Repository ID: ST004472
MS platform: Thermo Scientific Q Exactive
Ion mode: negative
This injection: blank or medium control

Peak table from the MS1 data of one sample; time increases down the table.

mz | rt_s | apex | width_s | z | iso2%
560.913 | 856 | 1.1e5 | 6 | - | -
464.935 | 856 | 1.1e5 | 7 | - | -
100.926 | 856 | 1.0e5 | 10 | - | -
97.931 | 856 | 9.7e4 | 5 | - | -
136.991 | 856 | 8.6e4 | 12 | - | -
276.866 | 858 | 3.7e5 | 9 | - | -
158.925 | 858 | 3.2e5 | 9 | - | -
80.963 | 858 | 3.1e5 | 14 | - | -
538.848 | 858 | 3.1e5 | 9 | - | -
620.852 | 858 | 2.7e5 | 9 | - | -
374.842 | 858 | 2.7e5 | 8 | - | -
101.981 | 858 | 2.6e5 | 6 | - | -
412.881 | 858 | 2.4e5 | 11 | - | -
240.947 | 858 | 1.9e5 | 9 | - | -
286.973 | 858 | 1.8e5 | 9 | - | -
296.894 | 858 | 1.7e5 | 9 | - | -
116.889 | 858 | 1.7e5 | 8 | - | -
494.801 | 858 | 1.7e5 | 6 | - | -
554.822 | 858 | 1.4e5 | 6 | - | -
576.804 | 859 | 4.2e5 | 9 | - | -
318.876 | 859 | 4.1e5 | 10 | - | -
598.785 | 859 | 4.0e5 | 9 | - | -
642.833 | 859 | 3.6e5 | 7 | - | -
582.896 | 859 | 3.1e5 | 13 | - | -
218.932 | 859 | 3.0e5 | 10 | - | -
544.772 | 859 | 2.9e5 | 8 | - | -
340.858 | 859 | 2.3e5 | 9 | - | -
524.994 | 859 | 1.8e5 | 28 | - | -
746.817 | 859 | 1.8e5 | 10 | - | -
421.852 | 859 | 1.7e5 | 7 | - | -
473.886 | 859 | 1.6e5 | 5 | - | -
446.879 | 859 | 1.6e5 | 8 | - | -
642.749 | 861 | 3.2e5 | 7 | - | -
620.768 | 861 | 3.1e5 | 6 | - | -
708.780 | 861 | 3.0e5 | 7 | - | -
402.874 | 861 | 2.5e5 | 7 | - | -
443.875 | 861 | 2.3e5 | 7 | - | -
268.942 | 861 | 2.1e5 | 7 | - | -
527.970 | 861 | 2.1e5 | 5 | - | -
432.843 | 861 | 2.0e5 | 5 | - | -
473.844 | 861 | 1.8e5 | 7 | - | -
203.032 | 861 | 1.6e5 | 9 | - | -
664.898 | 861 | 1.6e5 | 8 | - | -
427.943 | 861 | 1.6e5 | 12 | - | -
236.931 | 861 | 8.4e4 | 11 | - | -
322.950 | 861 | 7.6e4 | 9 | - | -
388.921 | 861 | 6.1e4 | 7 | - | -
664.815 | 862 | 4.3e5 | 10 | - | -
154.928 | 862 | 4.3e5 | 11 | - | -
536.869 | 862 | 4.3e5 | 7 | - | -
476.932 | 862 | 4.2e5 | 9 | - | -
522.791 | 862 | 3.7e5 | 10 | - | -
604.794 | 862 | 3.1e5 | 5 | - | -
640.895 | 862 | 3.1e5 | 11 | - | -
599.894 | 862 | 3.0e5 | 13 | - | -
164.957 | 862 | 3.0e5 | 13 | - | -
528.882 | 862 | 3.0e5 | 8 | - | -
495.868 | 862 | 2.6e5 | 8 | - | -
166.983 | 862 | 2.4e5 | 10 | - | -
364.740 | 862 | 2.0e5 | 17 | - | -
454.867 | 862 | 1.7e5 | 9 | - | -
470.924 | 862 | 9.9e4 | 11 | - | -
422.919 | 862 | 9.2e4 | 15 | - | -
180.041 | 863 | 4.1e5 | 11 | - | -
442.992 | 863 | 3.9e5 | 17 | - | -
618.872 | 863 | 3.7e5 | 5 | - | -
558.894 | 863 | 3.0e5 | 9 | - | -
577.871 | 863 | 3.0e5 | 7 | - | -
322.995 | 863 | 2.7e5 | 9 | - | -
517.891 | 863 | 2.6e5 | 5 | - | -
659.874 | 863 | 2.4e5 | 7 | - | -
768.884 | 863 | 2.4e5 | 17 | - | -
681.897 | 863 | 2.2e5 | 5 | - | -
611.429 | 863 | 2.1e5 | 13 | - | -
324.884 | 863 | 1.9e5 | 11 | - | -
790.783 | 863 | 1.9e5 | 8 | - | -
350.944 | 863 | 1.0e5 | 14 | - | -
457.911 | 863 | 8.4e4 | 8 | - | -
180.037 | 865 | 4.4e5 | 13 | - | -
258.912 | 865 | 3.6e5 | 14 | - | -
708.946 | 865 | 3.4e5 | 13 | - | -
181.034 | 865 | 3.2e5 | 9 | - | -
498.914 | 865 | 2.9e5 | 7 | - | -
307.997 | 865 | 2.8e5 | 5 | - | -
197.048 | 865 | 2.4e5 | 29 | - | -
629.906 | 865 | 2.4e5 | 11 | - | -
612.974 | 865 | 2.1e5 | 16 | - | -
246.960 | 865 | 1.9e5 | 8 | - | -
590.940 | 865 | 1.3e5 | 7 | - | -
457.954 | 866 | 4.3e5 | 14 | - | -
551.951 | 866 | 3.4e5 | 5 | - | -
621.917 | 866 | 3.2e5 | 9 | - | -
580.917 | 866 | 3.0e5 | 7 | - | -
590.966 | 866 | 2.5e5 | 21 | - | -
487.001 | 866 | 2.5e5 | 9 | - | -
570.428 | 866 | 2.4e5 | 6 | - | -
97.026 | 866 | 2.4e5 | 20 | - | -
662.919 | 866 | 2.4e5 | 9 | - | -
365.178 | 866 | 1.2e5 | 13 | - | -
518.434 | 866 | 1.0e5 | 8 | - | -
